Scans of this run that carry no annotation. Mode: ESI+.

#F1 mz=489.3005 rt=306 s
ProductMz	Intensity
489.3017	10000
470.2882	4640
413.2643	3373
470.4067	1819
469.3036	1627
269.1196	1603
313.2275	1603
228.9885	1579
368.6829	1531
131.0803	1508
205.0950	1508
219.0342	1459
160.0569	1436
331.2149	1436
292.9134	1412
346.1747	1412
239.0658	1364
284.9730	1340
298.9213	1340
380.9707	1340
416.8604	1316
446.2748	1291
271.0535	1268
337.2457	1268
322.6555	1244
404.1461	1244
136.0771	1220
242.1954	1220

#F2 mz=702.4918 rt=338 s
ProductMz	Intensity
288.2898	10000
289.2944	1813
289.3253	1296
184.0712	1058
381.2304	1019
186.0796	952
439.2017	952
202.0375	912
437.1907	912
235.0073	886
439.3392	873
399.9965	860
213.1810	833
409.1564	833
262.2698	820
120.0808	807
244.1108	807
563.6617	807
605.5461	793
339.2818	781
417.1511	741
680.7429	741
336.2131	728
140.1040	701
435.1618	701
357.2046	688
365.1985	688
417.0062	688

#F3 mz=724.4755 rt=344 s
ProductMz	Intensity
437.1936	10000
438.1956	2563
438.2410	1425
266.3223	1229
493.1587	1019
455.2215	1005
201.1147	975
293.1072	975
403.0517	975
110.0672	959
373.1389	930
558.7880	914
610.3397	914
291.0756	870
494.7668	870
622.9019	870
674.1361	825
720.1060	825
409.1626	809
563.3410	809
268.2072	795
369.1868	795
433.9520	795
249.0803	779
407.0884	779
451.0854	779
538.3040	779
603.7573	779

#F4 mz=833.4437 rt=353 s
ProductMz	Intensity
437.1929	10000
438.1939	2639
184.0727	1548
439.1924	840
419.2362	707
575.4962	629
171.1237	565
608.1068	558
90.0603	526
292.3111	511
437.1473	495
642.5311	495
826.9357	479
341.3021	471
334.2185	464
421.2423	448
657.9453	448
351.2857	440
628.5998	440
129.8880	432
451.1924	432
241.0734	424
144.0608	409
263.2395	409
365.1299	409
264.2370	401
357.1255	401
368.1368	401

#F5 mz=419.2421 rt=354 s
ProductMz	Intensity
419.2402	10000
319.1991	1565
164.9247	1418
282.8763	1400
86.0963	1307
98.0614	1307
361.2476	1289
234.1551	1179
303.2363	1105
271.1226	1086
121.0499	1068
88.0737	1031
304.0988	1031
135.0818	1013
263.9209	994
269.1523	976
321.1149	958
210.9725	921
300.9215	921
212.9491	902
332.0350	902
178.1373	884
299.1517	884
119.0852	865
283.1171	865
288.8688	865
138.0809	847
169.1094	847

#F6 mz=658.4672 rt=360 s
ProductMz	Intensity
244.2622	10000
245.2664	2520
438.1885	1283
437.1914	1191
649.8334	798
655.3837	763
424.6522	728
270.9291	693
161.1075	682
164.9322	682
243.2296	671
288.2946	671
414.9590	671
185.0020	659
262.1862	659
335.2372	659
394.3870	659
462.1224	659
159.1028	636
199.1770	613
341.1482	613
264.2664	601
437.2752	601
324.0243	590
337.2090	590
382.9247	590
244.8662	578
244.9657	578

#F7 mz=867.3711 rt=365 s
ProductMz	Intensity
453.1681	10000
437.1931	1656
455.1714	1582
454.1757	1483
438.1998	1199
456.1719	890
551.1407	878
452.7225	779
230.1569	767
638.4315	754
337.2819	729
529.1605	704
435.3568	692
806.4745	680
445.0072	668
376.9692	655
482.8874	630
767.7350	630
566.2462	618
269.2172	606
303.2256	606
417.2052	606
806.3560	593
164.9245	581
287.2053	581
393.9172	581
453.1075	581
453.2371	581

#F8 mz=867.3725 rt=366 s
ProductMz	Intensity
453.1679	10000
454.1732	5654
455.1644	1981
437.1965	1947
456.1781	864
454.4541	829
192.0874	760
259.1885	737
489.7038	692
674.5438	680
393.1641	645
447.1442	645
452.3293	634
608.0582	634
484.3125	611
613.2548	611
345.1987	599
473.1740	599
80.9447	587
261.9062	587
608.5485	587
694.5458	587
604.5781	565
89.9528	553
443.1181	553
539.1343	553
206.0953	541
392.1911	541

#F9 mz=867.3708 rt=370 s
ProductMz	Intensity
453.1687	10000
454.1704	2910
455.1699	1373
456.1752	375

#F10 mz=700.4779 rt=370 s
ProductMz	Intensity
286.2717	10000
268.2625	5635
437.1939	3352
288.2902	3220
287.2768	1586
284.1992	1531
288.2525	1032
289.2997	741
438.1964	679
286.3230	609
269.2679	602
288.1960	582
285.1440	526
359.1497	512
439.2039	478
289.1964	450
270.2738	443
203.7590	422
288.1460	416
106.0892	402
281.8974	402
567.2921	395
596.3899	395
615.2752	395
484.9690	388
135.0786	381
403.1873	374
120.0872	367

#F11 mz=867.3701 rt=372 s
ProductMz	Intensity
453.1668	10000
454.1709	2299
455.1676	1066
437.1939	487
438.1995	382
456.1678	320

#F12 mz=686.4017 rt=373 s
ProductMz	Intensity
272.2009	10000
270.1856	3892
437.1934	3398
273.2056	1871
438.2036	1279
271.1858	957
273.2972	957
169.1169	882
684.3309	785
254.1598	742
519.2524	742
683.3109	731
271.7310	710
397.9871	688
515.0619	667
212.2328	656
155.9467	645
273.2404	645
379.3115	645
295.1661	634
393.1914	634
506.8437	624
416.1581	613
349.9792	602
296.9172	591
265.1847	581
352.0312	581
357.2458	581

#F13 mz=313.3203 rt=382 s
ProductMz	Intensity
106.0850	10000
88.0748	4739
268.2654	3838
298.3114	3821
85.1039	1423
149.0635	1349
274.8234	1273
140.0499	1217
134.0970	1143
205.1005	1143
113.0928	1124
240.1147	1124
81.0753	1049
157.0634	1030
198.8012	974
165.1109	955
295.1730	955
297.2977	955
111.9836	917
123.1187	917
139.0941	917
167.0399	917
131.0870	899
173.1371	899
229.1087	899
79.0565	880
129.0648	880
239.0992	880

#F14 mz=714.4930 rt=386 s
ProductMz	Intensity
282.2786	10000
283.2790	3416
577.5119	1976
300.2879	1801
252.2694	1605
211.2026	1155
437.1940	1066
301.2934	783
520.4136	743
135.1188	734
578.5201	704
338.3529	685
414.9878	646
415.1822	646
419.2587	646
184.1272	636
264.2676	636
302.3095	626
577.6276	616
184.0735	607
254.2744	597
142.9467	587
316.3184	577
325.1133	568
380.0559	568
311.1239	558
311.1975	558
394.2769	558

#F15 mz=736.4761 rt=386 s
ProductMz	Intensity
437.1946	10000
184.0742	4082
438.2005	3376
98.9789	723
312.8936	714
97.0620	594
599.4964	594
164.0095	566
440.6908	566
282.2716	547
551.4916	538
400.0964	529
468.7658	529
592.5472	529
638.3671	529
388.2296	519
403.3435	519
415.2834	519
437.9868	519
439.2020	519
135.0033	510
185.0968	510
283.0570	510
319.1837	510
455.2644	510
315.9813	501
392.3058	501
219.0843	492

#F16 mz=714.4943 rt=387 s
ProductMz	Intensity
282.2784	10000
283.2819	3005
577.5163	1460
300.2873	1241
577.5982	1229
301.2927	1010
437.1899	997
123.1165	937
247.2466	900
284.2822	900
420.3008	815
294.1222	791
454.9330	791
575.4955	767
577.4597	754
291.9953	730
184.0779	718
384.1548	718
316.3217	706
677.7795	706
298.2067	693
339.2452	681
299.3027	669
433.1034	669
501.2788	669
211.2018	657
252.2691	657
531.0416	657

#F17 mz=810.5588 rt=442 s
ProductMz	Intensity
184.0733	10000
185.0788	1383
810.5548	1383
133.0834	1126
482.3257	945
291.2360	922
551.4931	764
247.2024	756
147.0807	710
292.2422	688
264.2681	665
184.1192	657
369.2037	650
124.0781	567
711.4651	567
750.5034	567
490.6553	559
187.0819	522
174.7840	514
203.0676	499
273.2214	491
177.1148	484
359.2520	484
86.0982	476
211.1488	476
341.3764	476
221.1400	469
793.6174	469

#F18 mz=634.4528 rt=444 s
ProductMz	Intensity
133.0833	10000
291.2333	8223
364.2821	5713
184.0729	4844
319.2224	4421
335.1294	3799
247.2086	3733
617.4224	3711
89.0583	2957
335.2622	2578
335.2188	2556
365.2859	2556
320.2311	2200
336.1316	2111
292.2357	2000
634.4583	1934
177.1110	1912
294.1873	1755
255.1556	1733
273.2255	1733
343.2188	1666
212.1030	1622
321.2071	1622
148.0417	1600
314.3052	1600
618.4394	1578
221.1420	1555
68.0198	1533

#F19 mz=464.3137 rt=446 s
ProductMz	Intensity
121.0697	10000
171.0694	9146
337.1659	9146
153.9947	9001
189.1075	9001
284.1821	8855
244.1207	8570
199.0905	8432
442.3369	8432
146.1252	8286
406.2995	8286
129.1418	8140
215.0838	8140
149.0885	8001
139.0358	7856
184.9699	7856
137.0413	7717
337.2502	7717
97.0621	7571
137.1274	7571
364.2844	7571
119.0853	7426
172.9545	7426
277.2150	7426
447.4521	7287
377.2101	7141
292.2983	7002
402.2348	7002

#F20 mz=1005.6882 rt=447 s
ProductMz	Intensity
524.3730	10000
525.3740	4031
482.3224	1179
526.2887	1133
526.3707	979
104.1036	767
546.3575	659
520.2720	612
184.0724	527
341.2983	464
506.3496	435
216.0683	412
464.3134	372
527.2883	366
381.2848	361
524.2829	338
258.1079	326
461.2594	320
504.3186	309
508.3577	309
582.2846	309
793.2911	309

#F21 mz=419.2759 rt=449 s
ProductMz	Intensity
419.2763	10000
302.1564	3486
293.1349	1255
121.0643	1116
333.1874	886
303.1546	817
136.0143	707
146.0840	707
251.1677	697
174.0617	657
305.1607	657
200.0757	648
138.0925	637
171.0666	637
196.0891	637
240.0284	637
280.2444	637
157.0708	627
130.0671	598
180.9686	598
278.1385	598
207.1239	578
331.1731	568
132.0766	558
192.0681	558
300.8902	558
327.1735	558
339.2260	558

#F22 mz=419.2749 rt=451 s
ProductMz	Intensity
419.2755	10000
121.0619	2346
177.0901	1122
293.1300	920
402.3224	859
94.0632	850
399.2638	758
179.1807	718
106.0642	698
180.9518	688
93.0710	627
124.9958	617
199.1005	617
225.1653	617
294.2131	617
304.3020	617
227.1173	607
303.2383	607
194.1059	597
229.0386	587
294.1415	587
197.1140	566
244.7532	566
285.1060	546
133.0651	536
165.0337	536
323.2935	536
374.1019	536

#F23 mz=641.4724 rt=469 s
ProductMz	Intensity
343.2209	10000
344.2249	2035
345.2355	1860
321.2393	1307
299.2627	853
344.2634	804
313.2133	699
322.2414	692
343.2663	685
341.2642	637
281.2403	615
345.1286	609
332.7124	559
84.0811	525
343.0931	490
369.1638	490
347.2614	482
328.3576	461
319.2615	454
327.0729	448
329.2371	448
343.0526	448
347.1832	441
305.2818	434
366.3049	427
117.0676	420
342.3057	420
64.9099	413

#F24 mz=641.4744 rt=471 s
ProductMz	Intensity
343.2223	10000
344.2260	2366
321.2420	2137
119.0873	1279
345.2391	1155
341.2635	1024
347.2604	664
344.2635	657
247.1128	588
299.2597	581
335.2191	526
345.2853	505
352.3414	505
134.1040	498
255.1594	491
340.4034	484
188.0181	470
322.2057	463
103.0322	457
328.2101	457
235.1691	450
264.2665	443
320.2178	443
323.2699	443
340.3191	443
341.2074	443
342.2065	443
345.1985	443

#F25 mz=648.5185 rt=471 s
ProductMz	Intensity
350.2665	10000
184.0723	7559
349.1782	6616
321.2410	5771
351.2715	3564
304.2616	2269
349.2704	1958
350.1832	1392
349.2381	1364
305.2627	1307
347.2545	1169
348.2659	1163
322.2366	851
323.2537	609
321.2800	595
646.4210	581
603.4549	533
301.7151	484
174.1012	478
185.0728	478
258.7792	464
351.2207	464
322.8698	457
353.3533	457
399.2418	457
288.0180	450
125.0062	436
282.2519	436

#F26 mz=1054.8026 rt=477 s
ProductMz	Intensity
756.5532	10000
757.5521	3855
753.5833	3503
755.5868	1562
759.5584	1432
754.5920	1393
573.4741	1263
758.5536	1263
782.5659	1211
599.5002	1068
455.2253	950
390.3035	898
577.5324	898
756.7018	886
512.1696	833
755.6624	833
724.4967	794
463.2165	781
697.4836	781
104.0718	768
351.2447	768
456.2945	755
204.0807	742
208.1434	742
339.1754	729
374.6837	729
972.0389	729
290.0858	716

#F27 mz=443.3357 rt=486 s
ProductMz	Intensity
443.3360	10000
121.0683	1895
124.9398	1644
321.3391	1553
367.3709	1553
132.0995	1530
146.0576	1530
203.1098	1530
290.2453	1530
229.1147	1484
301.1869	1484
343.3104	1484
158.0948	1461
275.1399	1461
89.1063	1416
154.0856	1393
136.0854	1370
133.1000	1301
425.3037	1278
184.0705	1233
193.1662	1233
271.1843	1233
339.2233	1233
367.1805	1233
261.2215	1210
368.3355	1187
173.1293	1165
270.0268	1165

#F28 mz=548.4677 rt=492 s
ProductMz	Intensity
548.4680	10000
270.2789	6313
219.1749	5420
184.0732	5088
310.2046	2578
220.1823	2333
104.1073	2267
288.3081	1801
366.2632	1644
126.0944	1533
124.9999	1511
88.0737	1422
116.1061	1400
271.2814	1378
271.3347	1378
424.2919	1355
166.0677	1333
175.0571	1333
258.2838	1333
500.2649	1289
149.1295	1222
461.2597	1222
198.0593	1200
421.5040	1200
201.1344	1155
311.2674	1155
272.2953	1111
107.0640	1089

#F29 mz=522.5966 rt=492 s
ProductMz	Intensity
522.5976	10000
264.2671	2220
270.2753	1736
233.1554	1588
425.4120	1265
180.9003	1251
277.1777	1117
265.2691	929
191.0887	915
520.4343	888
394.4265	875
75.0763	861
88.0774	861
488.8906	848
153.0673	834
283.2842	834
141.1460	807
264.3228	807
120.9011	794
115.0845	740
270.3178	714
149.0254	700
184.0751	700
323.3199	700
342.3058	700
369.1258	700
117.0913	687
137.0760	687

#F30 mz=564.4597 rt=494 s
ProductMz	Intensity
564.4595	10000
270.2791	8369
271.2800	1842
321.2096	1842
322.2154	1074
264.2691	1051
175.1266	933
546.4452	873
265.1436	826
151.9019	815
369.2201	815
93.0654	803
248.1142	803
309.2017	803
250.0813	791
111.0555	779
235.1682	779
362.1460	767
135.1114	756
174.0533	732
190.1907	720
264.1622	720
544.1848	720
376.0849	685
325.7862	673
277.2071	661
562.3892	649
128.0434	638

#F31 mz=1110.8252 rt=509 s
ProductMz	Intensity
782.5663	10000
783.5706	6064
784.5691	1342
723.4965	739
303.1461	530
783.6480	514
569.2399	506
785.5729	498
551.4117	490
809.6110	482
313.1465	458
738.3244	458
821.5721	458
636.4294	450
778.5182	442
611.2733	426
786.5093	418
89.1027	410
185.0804	402
778.5396	402
787.9650	402
1090.8165	402
186.9756	385
322.0986	385
443.2061	385
521.3658	385
675.5615	385
774.6854	385

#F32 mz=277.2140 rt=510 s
ProductMz	Intensity
149.0243	10000
151.0682	3186
201.0444	2791
152.0568	1802
93.0772	1538
93.0331	1472
130.0628	1428
121.0332	1406
204.0999	1340
124.0891	1296
151.0853	1274
194.9469	1252
185.0833	1187
105.0660	1143
174.0672	1143
179.1071	1143
196.0615	1143
116.0612	1121
125.0631	1099
159.0779	1033
201.1628	989
123.1321	967
178.0684	835
61.9762	769
208.1095	747
205.1919	659
173.0903	549

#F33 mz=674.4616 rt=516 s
ProductMz	Intensity
267.1239	10000
323.1844	6870
184.0716	6001
433.1882	6001
268.1241	4414
527.3061	3887
471.2423	3716
545.3093	3435
489.2444	3020
324.1877	2812
415.1732	2340
546.3108	1736
416.1751	1718
528.2972	1698
285.1357	1604
231.0505	1547
265.2757	1453
379.2532	1396
269.1325	1359
490.2503	1339
149.0154	1283
150.0533	1265
150.0850	1245
264.2659	1226
183.1626	1207
133.0907	1189
227.8107	1170
259.1766	1170

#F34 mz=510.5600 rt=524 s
ProductMz	Intensity
510.5580	10000
286.3068	3093
254.2880	2888
492.5493	2438
282.3167	2076
262.2503	2031
121.0650	1829
256.2588	1783
240.2346	1558
112.1330	1534
140.0757	1534
201.0750	1377
227.1569	1355
268.3015	1355
340.9386	1355
181.0540	1332
198.9665	1310
217.0672	1310
121.1022	1287
230.1417	1287
152.0835	1265
476.4435	1265
256.2047	1241
462.2758	1241
147.1213	1219
213.1605	1196
269.1032	1196
203.1181	1174

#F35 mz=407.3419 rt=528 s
ProductMz	Intensity
407.3421	10000
182.0849	1150
125.0005	958
264.2663	916
184.0742	802
185.0747	788
86.0979	575
195.0936	482
390.9279	475
99.0775	454
279.1804	433
90.9945	426
405.2905	426
147.0007	419
405.3949	419
109.1014	412
360.2990	412
369.4039	412
405.3432	412
155.0146	405
210.1124	397
240.0989	397
89.0613	383
95.0812	383
387.3596	383
343.3025	376
223.1183	362
280.1874	362

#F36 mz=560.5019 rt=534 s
ProductMz	Intensity
560.5005	10000
184.0742	1185
109.0976	1097
293.2461	971
423.3794	815
421.3700	786
296.3325	699
86.0982	670
264.2701	660
251.1587	621
237.1825	612
291.2491	612
335.3068	602
449.2197	592
538.0881	592
120.0765	583
311.2994	583
557.5068	573
319.2620	563
275.2393	553
93.0677	544
104.1065	544
419.3240	544
164.0071	524
394.3244	524
411.7185	524
123.1146	515
140.0666	515

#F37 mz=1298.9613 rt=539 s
ProductMz	Intensity
760.5825	10000
761.5876	6309
184.0736	1864
762.5871	1198
790.5762	657
782.5640	632
758.5590	574
578.5445	533
575.4838	516
756.5454	482
725.5892	457
757.5598	457
708.3178	449
783.5662	441
1137.7596	441
868.7284	433
755.7258	424
763.5980	416
727.5523	408
759.5743	399
762.8464	399
367.1537	391
732.1095	391
539.3897	383
764.5977	374
918.5077	374
366.1527	349
761.7089	349

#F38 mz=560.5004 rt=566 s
ProductMz	Intensity
560.4988	10000
125.0961	1422
189.1232	1403
502.6853	1382
305.2499	1340
449.3571	1340
154.0557	1299
78.9733	1278
184.0715	1278
309.1066	1257
126.0606	1237
165.0800	1196
222.0388	1196
329.2112	1196
342.1726	1196
387.2420	1196
141.1102	1176
293.1611	1093
558.7774	1072
183.1461	1052
373.2649	1052
101.0680	1031
528.3597	1010
542.4894	1010
112.0021	948
456.4174	948
119.0892	928
213.1081	928

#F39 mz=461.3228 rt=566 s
ProductMz	Intensity
461.3237	10000
125.1205	2078
184.0749	1344
173.0715	1000
107.0884	984
336.3329	969
199.1121	953
129.1007	938
225.2195	938
289.1113	938
252.1606	922
126.0249	906
329.0164	875
163.0405	859
222.1365	859
371.3663	859
137.0198	844
459.4794	828
142.0895	812
299.3159	812
459.3447	812
404.6848	797
312.3127	781
326.2962	765
138.1016	734
117.0373	719
94.0653	703
265.2038	687

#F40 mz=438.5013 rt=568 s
ProductMz	Intensity
438.4998	10000
326.3014	3999
436.3897	3240
327.3047	2200
267.2083	1940
123.1120	1520
143.0865	1500
299.2439	1440
377.2274	1440
300.2006	1379
128.1134	1340
327.2271	1320
207.1379	1281
210.0779	1281
184.0838	1260
310.0721	1260
353.3115	1240
97.0735	1220
245.1925	1200
131.0846	1180
125.0005	1160
273.1844	1100
368.3248	1100
140.0027	1080
215.1822	1080
250.2232	1060
275.1263	1060
357.3132	1060

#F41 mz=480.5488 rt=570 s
ProductMz	Intensity
480.5508	10000
147.1117	1809
140.0430	1783
261.2214	1783
227.1960	1733
193.1579	1633
326.2824	1633
181.9754	1608
173.1005	1583
284.2552	1583
256.3000	1558
383.3526	1558
213.0011	1533
296.2978	1533
207.1267	1508
339.2818	1508
241.2155	1482
447.3922	1482
359.0894	1458
68.0311	1407
251.2244	1382
475.9150	1382
215.0542	1356
250.2266	1306
184.0865	1282
237.2218	1282
100.0695	1256
224.0579	1256

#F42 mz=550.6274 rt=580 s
ProductMz	Intensity
550.6292	10000
270.2809	2964
411.3810	2028
548.4562	1654
184.0741	1311
244.2072	1232
218.1201	1092
376.3897	1092
109.1037	1077
165.1135	1061
309.2846	1046
98.9847	1014
264.2599	1014
461.4261	1014
310.2827	999
311.2958	999
423.2033	999
86.0962	952
397.3374	952
517.3789	952
411.2299	936
246.0621	905
155.0643	889
198.0341	889
327.2096	873
181.0809	858
219.1518	858
412.3876	858

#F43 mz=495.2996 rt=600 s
ProductMz	Intensity
495.2986	10000
286.3095	884
121.0911	760
163.0787	713
101.0760	694
255.3017	656
126.1276	646
141.1546	627
333.3285	627
395.3734	618
156.0086	608
243.2571	580
215.1209	561
282.2708	561
282.3139	551
84.0791	542
117.0868	542
127.0244	542
135.0561	542
164.0905	542
362.3772	542
493.5468	532
236.2333	523
478.5132	523
135.0815	513
184.0794	513
452.2736	513
123.0811	504

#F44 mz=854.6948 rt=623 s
ProductMz	Intensity
184.0742	10000
185.0811	1940
852.6627	1055
794.6153	856
852.8021	798
675.6548	665
186.9702	599
313.2677	599
754.2134	599
341.3026	589
401.2223	589
809.0289	580
240.1272	561
208.9332	551
255.2374	551
292.2967	551
532.4171	551
291.2115	532
146.9784	523
186.0782	523
564.3279	523
135.1118	513
376.3330	504
551.5007	504
179.9593	494
266.2576	494
800.5757	494
313.2240	485

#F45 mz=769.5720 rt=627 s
ProductMz	Intensity
184.0736	10000
629.5487	2932
627.5308	1908
766.5393	1768
758.5748	1704
185.0788	1676
760.5804	1606
761.5869	1283
592.5702	1129
754.6220	1122
574.5605	996
628.5359	982
767.5424	954
630.5562	800
164.0087	786
721.4695	736
625.5224	729
227.2145	631
678.5315	624
766.5837	617
626.5214	575
619.6181	554
86.0964	547
631.5615	484
211.0997	463
186.1044	456
220.1243	449
190.1038	442

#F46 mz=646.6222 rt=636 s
ProductMz	Intensity
264.2707	10000
282.2758	2893
265.2789	2177
646.6247	2177
262.2574	1796
252.2711	1781
211.2080	1096
198.8324	1081
306.2277	1081
165.1138	1066
536.5767	1066
632.6184	1066
188.0020	1050
644.4591	1050
299.2588	1035
203.0081	1005
185.1402	989
345.2362	989
121.1047	959
277.9071	959
270.3245	944
313.2760	944
421.2271	944
562.5212	944
644.5195	944
184.0733	928
335.2449	928
355.2881	928

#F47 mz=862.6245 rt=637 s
ProductMz	Intensity
520.5081	10000
264.2679	7822
521.5137	5957
184.0730	5088
502.5000	2568
503.5044	2229
844.6106	1978
265.2719	1537
282.2821	1423
504.5088	1133
860.6019	1121
232.1398	945
136.0934	919
477.3000	907
490.5034	894
539.5179	894
502.6646	881
845.6135	844
522.5183	831
267.2837	806
212.2246	793
249.1778	781
538.5205	768
266.2740	756
700.5685	756
859.5845	756
146.9848	743
252.1551	743

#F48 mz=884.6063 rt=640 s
ProductMz	Intensity
884.6069	10000
184.0732	1782
305.9772	1755
882.5226	975
271.1780	947
406.3791	933
242.1398	878
306.0570	850
627.5531	850
227.2038	836
109.0996	794
426.2310	794
244.0986	780
283.0213	780
133.0839	766
275.1929	752
309.2018	752
740.4544	752
512.2560	738
175.1414	724
881.7161	682
391.1804	654
603.5451	654
882.6821	654
882.7944	641
882.9893	641
207.9947	627
233.1736	627

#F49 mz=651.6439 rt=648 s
ProductMz	Intensity
264.2690	10000
282.2818	3911
265.2711	3384
283.2877	1987
649.4677	1670
162.1386	1606
397.8806	1543
132.1019	1522
112.0531	1459
219.2049	1438
345.2987	1438
260.7239	1416
252.2736	1375
347.3073	1375
145.0983	1332
234.1216	1311
266.2868	1311
191.1355	1268
155.1139	1248
448.3307	1248
595.4828	1248
490.3378	1226
497.5388	1226
517.3704	1226
310.3328	1205
557.9662	1205
237.2251	1184
648.5306	1184

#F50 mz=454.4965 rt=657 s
ProductMz	Intensity
454.4955	10000
254.2810	1746
452.5150	1724
280.2999	1116
436.4869	1028
437.4980	994
286.3132	983
112.1116	851
168.0659	840
89.1042	773
124.0841	762
395.3857	762
121.0986	751
100.1089	740
151.0918	729
94.0632	718
158.9994	718
370.6726	696
130.0984	685
434.3976	685
320.2697	674
312.3297	663
226.2494	652
227.2551	652
310.1869	652
403.3175	652
410.2373	652
98.0294	641

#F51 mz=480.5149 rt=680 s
ProductMz	Intensity
480.5146	10000
149.1272	1589
256.2643	1311
98.0850	1185
279.2406	1032
478.4253	1032
283.2878	963
295.1666	963
478.3514	948
151.1194	920
374.4459	920
85.1105	906
170.1295	906
121.0652	892
284.2970	892
137.1296	865
239.1395	865
477.4750	865
229.1540	851
310.2864	851
388.2256	837
242.2945	823
312.3276	823
133.0839	809
180.0367	809
296.3289	809
401.4175	809
121.0958	795

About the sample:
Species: Homo sapiens sputum microbiota
MS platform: maXis
Study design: Co-cultures of cystic fibrosis sputum samples with fermented food samples were grown in the WinCF system. Designs include fermented foods alone, sputum alone, sputum with food, and fermented foods at varying pH.
Sample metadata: treatment: sputum alone (no food); material: cystic fibrosis sputum
Study: CF Sputum vs. Food
Tags: sputum
Accession: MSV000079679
